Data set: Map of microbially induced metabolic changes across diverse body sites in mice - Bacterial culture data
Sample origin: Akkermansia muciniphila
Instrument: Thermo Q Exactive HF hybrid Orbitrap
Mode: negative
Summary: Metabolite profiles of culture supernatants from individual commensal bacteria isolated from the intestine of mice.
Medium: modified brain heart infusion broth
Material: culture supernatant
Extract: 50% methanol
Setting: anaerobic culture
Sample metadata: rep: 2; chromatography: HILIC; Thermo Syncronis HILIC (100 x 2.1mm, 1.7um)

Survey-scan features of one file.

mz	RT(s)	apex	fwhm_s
93.009	60	1.1e4	4
153.868	60	4.3e4	33
110.998	61	1.3e4	5
188.985	62	4.6e4	8
203.001	62	2.8e4	8
146.927	62	1.9e4	3
247.808	62	1.2e4	12
143.951	62	1.2e4	7
356.861	62	9.3e3	7
157.011	63	4.2e4	7
118.004	63	4.1e4	7
172.946	63	1.4e4	8
189.949	63	1.3e4	7
59.013	63	1.8e4	6
110.998	63	1.6e4	8
157.871	63	1.5e4	6
132.867	64	8.8e4	17
169.833	64	5.2e4	18
155.873	64	3.6e4	10
100.952	64	2.4e4	10
136.862	64	2.4e4	10
84.009	64	2.1e4	3
112.016	64	1.7e4	11
111.041	64	1.6e4	11
93.009	64	1.4e4	7
167.836	65	6.0e4	27
134.864	65	5.1e4	17
134.865	65	3.5e4	14
226.801	65	1.1e4	13
359.032	65	1.1e4	7
179.055	66	8.0e4	8
94.004	66	7.3e4	9
146.927	66	2.0e4	8
215.972	66	1.4e4	8
73.029	66	1.3e4	8
133.050	66	1.2e4	9
115.040	66	2.1e4	10
298.139	66	1.2e4	6
151.947	67	2.0e4	14
305.011	67	1.3e4	9
270.074	67	1.1e4	8
100.926	68	2.1e4	24
290.175	68	9.8e3	10
90.009	69	6.1e4	5
286.037	69	5.3e4	8
373.233	69	5.0e4	6
130.087	69	4.6e4	9
428.184	69	2.8e4	12
346.953	69	1.8e4	8
315.040	69	1.7e4	9
271.129	69	1.5e4	9
144.890	69	1.1e4	22
93.009	69	1.1e4	7
331.035	69	1.0e4	8
269.035	69	1.0e4	9
187.110	69	9.8e3	8
254.100	69	6.2e4	11
348.950	69	1.8e4	8
395.214	69	1.8e4	8
84.009	70	2.9e4	18
354.024	70	1.4e4	9
440.968	72	1.1e4	9
131.034	72	4.4e4	11
100.926	72	2.0e4	3
209.045	73	1.1e4	7
262.143	76	2.0e4	8
111.008	78	1.2e4	5
244.920	78	1.1e4	8
212.038	78	1.0e4	8
144.996	78	1.0e4	8
186.022	80	4.9e4	4
108.045	80	9.9e3	8
314.833	81	1.1e4	23
142.032	81	4.9e4	6
142.087	81	3.3e4	8
310.840	81	1.8e4	27
212.936	81	1.5e4	17
241.107	81	1.2e4	18
328.808	82	4.5e4	26
313.835	82	4.3e4	26
141.019	82	2.5e4	5
202.907	82	1.7e4	16
212.092	83	9.7e3	9
344.123	85	2.0e4	11
218.084	85	1.6e4	10
295.735	85	1.2e4	20
125.060	85	1.0e4	8
136.051	85	1.0e4	23
195.811	86	1.3e4	24
141.019	87	2.9e4	5
172.061	87	1.3e4	9
114.055	88	4.7e4	8
139.944	88	2.1e4	24
287.087	88	2.0e4	17
129.055	88	1.1e4	23
93.009	88	1.0e4	15
281.123	89	3.4e4	17
259.107	89	2.4e4	13
100.926	89	1.8e4	6
83.025	90	5.1e4	23
306.093	90	3.6e4	23
244.849	90	1.1e4	13
246.846	90	1.0e4	14
202.107	91	3.0e4	15
154.050	91	2.7e4	11
297.133	91	8.2e4	14
218.048	91	3.9e4	8
234.112	91	2.9e4	12
131.071	91	9.9e3	32
115.943	92	3.1e4	7
382.149	92	2.5e4	10
144.955	92	1.8e4	13
221.044	92	1.7e4	9
185.962	92	1.3e4	12
238.107	92	1.2e4	13
130.050	92	1.0e4	19
333.109	93	3.6e4	26
100.926	93	1.7e4	4
100.914	93	5.3e4	9
204.040	93	2.1e4	8
100.925	93	1.5e4	3
173.962	94	5.6e4	9
115.897	94	3.0e4	8
75.008	94	1.4e4	5
318.026	94	1.2e4	6
470.237	95	7.2e4	10
100.915	95	3.9e4	4
279.095	95	2.2e4	9
100.926	95	1.8e4	6
215.001	95	1.6e4	17
247.962	95	1.4e4	12
340.009	95	1.4e4	10
194.079	95	1.3e4	8
184.934	95	1.2e4	32
367.183	96	7.3e4	8
234.076	96	5.4e4	9
230.055	96	1.9e4	10
383.157	96	1.1e4	7
100.940	96	1.1e4	4
83.025	96	6.1e4	7
131.034	96	5.9e4	10
100.952	96	5.2e4	3
334.935	96	3.1e4	11
173.094	96	2.6e4	10
96.960	96	2.0e4	21
256.058	96	1.9e4	10
190.086	96	1.0e4	8
93.009	97	3.1e4	10
115.943	97	2.6e4	5
247.998	97	2.5e4	10
128.107	97	1.1e4	9
329.055	98	5.7e4	9
184.097	98	5.6e4	7
115.897	98	2.2e4	7
237.978	98	2.1e4	5
382.196	98	1.6e4	11
144.890	98	1.6e4	7
273.025	98	1.5e4	9
157.967	98	1.5e4	12
270.027	98	1.1e4	11
101.937	98	1.1e4	11
468.131	98	1.1e4	4
100.941	98	1.0e4	7
433.192	98	9.3e3	7
100.914	98	5.3e4	3
343.095	98	2.8e4	5
365.077	98	1.9e4	5
100.926	98	1.8e4	10
116.995	98	1.2e4	2
57.975	98	1.0e4	9
269.916	99	2.3e4	5
289.085	99	1.6e4	6
399.155	99	1.2e4	8
172.139	100	5.0e4	5
241.118	100	4.7e4	9
117.042	100	3.8e4	3
331.186	100	1.1e4	6
305.113	100	1.0e4	7
377.173	100	5.1e4	7
117.042	100	4.4e4	3
144.066	100	4.3e4	6
172.056	100	4.0e4	5
345.111	100	3.9e4	4
393.201	100	3.6e4	5
208.073	100	3.4e4	10
335.106	100	1.4e4	15
210.070	100	1.1e4	9
255.019	100	1.0e4	3
190.964	101	9.5e4	14
312.105	101	9.0e4	5
93.009	101	3.7e4	7
271.931	101	3.4e4	6
332.938	101	3.3e4	11
184.061	101	3.0e4	12
146.927	101	2.9e4	4
328.079	101	1.7e4	4
268.025	101	1.2e4	4
336.932	101	1.2e4	11
470.147	101	1.0e4	3
191.964	101	9.6e3	14
116.035	102	2.4e4	14
144.955	102	1.5e4	8
290.123	102	1.1e4	4
290.889	102	1.1e4	6
136.892	102	1.1e4	19
171.830	102	1.8e4	12
169.834	103	2.8e4	8
171.831	103	2.4e4	10
117.358	103	1.5e4	4
281.853	103	1.4e4	7
344.077	103	1.3e4	6
406.053	103	9.4e3	4
117.008	103	3.8e4	2
73.017	103	1.4e4	4
117.326	103	1.2e4	8
241.883	103	1.0e4	4
117.027	104	6.6e4	2
117.009	104	5.5e4	7
117.009	104	5.1e4	3
273.977	104	4.5e4	10
303.994	104	2.7e4	10
518.237	104	1.1e4	7
322.095	104	1.0e4	6
116.681	105	3.3e4	4
73.041	105	2.0e4	4
198.933	106	4.1e4	4
216.884	106	2.1e4	5
59.996	106	9.8e3	3
117.027	106	7.5e4	4
100.012	106	6.5e4	14
117.029	106	6.3e4	3
117.008	106	6.1e4	4
117.010	106	5.3e4	4
73.018	106	2.5e4	6
360.105	106	2.3e4	8
120.026	106	1.7e4	13
98.949	106	1.5e4	5
300.904	106	1.2e4	4
338.123	106	1.1e4	4
98.990	106	1.0e4	7
83.930	106	9.9e3	4
298.964	107	2.7e4	16
117.352	107	1.3e4	7
118.004	107	1.1e4	10
117.010	108	7.2e4	4
288.964	108	3.8e4	16
198.933	108	3.7e4	10
320.021	108	3.6e4	9
116.681	108	3.5e4	3
117.358	108	3.3e4	5
235.045	108	4.7e4	12
155.939	108	2.6e4	32
128.928	108	1.6e4	32
154.943	108	1.6e4	14
232.934	108	1.2e4	13
146.927	109	2.4e4	12
238.925	109	1.5e4	9
75.033	109	1.2e4	9
227.012	110	1.2e4	5
412.052	110	9.6e3	5
296.966	110	5.7e4	16
397.034	110	1.9e4	15
316.868	110	1.5e4	11
124.954	110	1.4e4	23
215.952	110	1.2e4	7
115.897	110	1.0e4	4
116.713	111	2.0e4	7
118.926	111	9.4e3	5
317.967	111	4.4e4	13
73.041	111	2.7e4	7
257.946	111	2.3e4	17
217.002	111	2.2e4	11
117.326	111	1.7e4	9
117.352	111	1.6e4	6
116.687	111	1.6e4	13
136.974	111	1.1e4	9
226.071	112	2.5e4	10
279.008	112	2.0e4	18
144.029	112	1.1e4	4
258.006	112	9.7e3	6
117.011	113	8.3e4	3
117.027	113	6.9e4	7
218.948	113	5.3e4	15
73.041	113	2.4e4	8
333.962	113	2.3e4	14
116.686	113	1.5e4	17
117.029	113	6.3e4	8
117.008	113	5.7e4	6
116.713	113	1.7e4	5
356.951	113	1.4e4	7
200.941	113	1.3e4	13
226.799	113	1.2e4	8
120.996	113	1.1e4	25
214.917	113	1.1e4	12
148.952	114	7.1e4	4
73.018	114	2.6e4	7
109.933	114	2.1e4	28
117.928	114	1.8e4	7
174.977	114	1.7e4	20
226.801	114	1.3e4	13
118.046	114	1.1e4	6
159.085	114	1.0e4	12
100.914	114	3.4e4	5
137.966	114	2.5e4	14
216.885	114	1.7e4	7
287.956	114	1.1e4	6
274.999	114	1.1e4	15
116.071	114	9.7e3	12
199.941	115	9.0e4	19
120.026	115	1.6e4	7
117.352	115	1.3e4	4
117.013	116	4.7e4	4
237.914	116	3.1e4	14
100.952	116	2.7e4	6
83.025	116	2.1e4	3
117.358	116	2.0e4	3
215.037	116	1.7e4	14
114.934	116	1.4e4	5
271.962	116	1.4e4	12
232.938	116	1.3e4	15
202.035	116	1.0e4	12
100.952	116	3.3e4	3
85.999	116	3.0e4	6
215.936	116	1.9e4	19
100.926	116	1.4e4	5
217.003	116	1.2e4	5
100.914	118	3.0e4	3
169.834	118	2.8e4	12
527.248	118	2.6e4	22
167.836	118	7.6e4	11
279.856	118	5.4e4	10
171.831	118	3.0e4	10
171.830	118	2.0e4	9
281.853	118	1.6e4	10
115.897	118	1.4e4	8
241.883	118	1.3e4	7
236.917	118	1.1e4	12
117.042	119	9.5e4	3
169.833	119	6.9e4	11
277.859	119	5.3e4	10
284.931	119	3.9e4	18
215.001	119	1.1e4	50
144.890	119	1.1e4	3
344.123	119	1.0e4	6
84.009	120	7.3e4	5
100.914	120	2.6e4	2
117.042	120	8.5e4	4
116.996	120	7.3e4	4
153.868	120	4.7e4	15
100.914	121	2.0e4	3
117.042	122	7.5e4	3
155.865	122	2.7e4	16
115.944	122	1.6e4	8
100.926	122	1.1e4	3
144.955	122	1.0e4	17
178.940	122	1.1e4	18
185.006	123	4.6e4	17
144.066	123	3.7e4	18
100.914	123	2.0e4	5
115.897	123	1.6e4	6
139.001	124	6.0e4	18
116.995	124	5.8e4	4
144.890	124	1.0e4	14
117.042	125	1.8e4	4
115.897	125	1.8e4	4
224.017	125	1.8e4	17
154.974	125	1.0e4	18
117.918	126	6.9e4	15
116.996	126	3.5e4	4
100.926	126	1.4e4	8
230.102	127	1.9e4	11
234.819	128	5.6e4	55
117.042	128	2.9e4	6
212.055	129	2.5e4	9
100.926	129	1.4e4	4
116.995	129	2.6e4	8
227.103	129	2.3e4	13
236.816	129	1.7e4	54
235.819	129	1.2e4	55
192.066	131	2.5e4	9
115.943	131	1.8e4	8
190.050	132	1.7e4	9
198.863	133	9.8e3	69
226.119	134	4.9e4	23
365.095	134	1.2e4	14
357.165	134	1.0e4	17
188.092	135	6.0e4	12
259.042	135	2.1e4	14
119.010	136	1.0e4	16
325.012	138	2.1e4	14
146.927	138	1.5e4	10
75.008	138	1.1e4	15
171.040	138	1.1e4	15
367.110	138	1.0e4	14
227.094	138	9.9e3	14
120.038	138	8.1e4	17
218.959	138	7.5e4	15
117.919	138	7.1e4	36
201.956	138	2.6e4	20
345.129	138	2.5e4	13
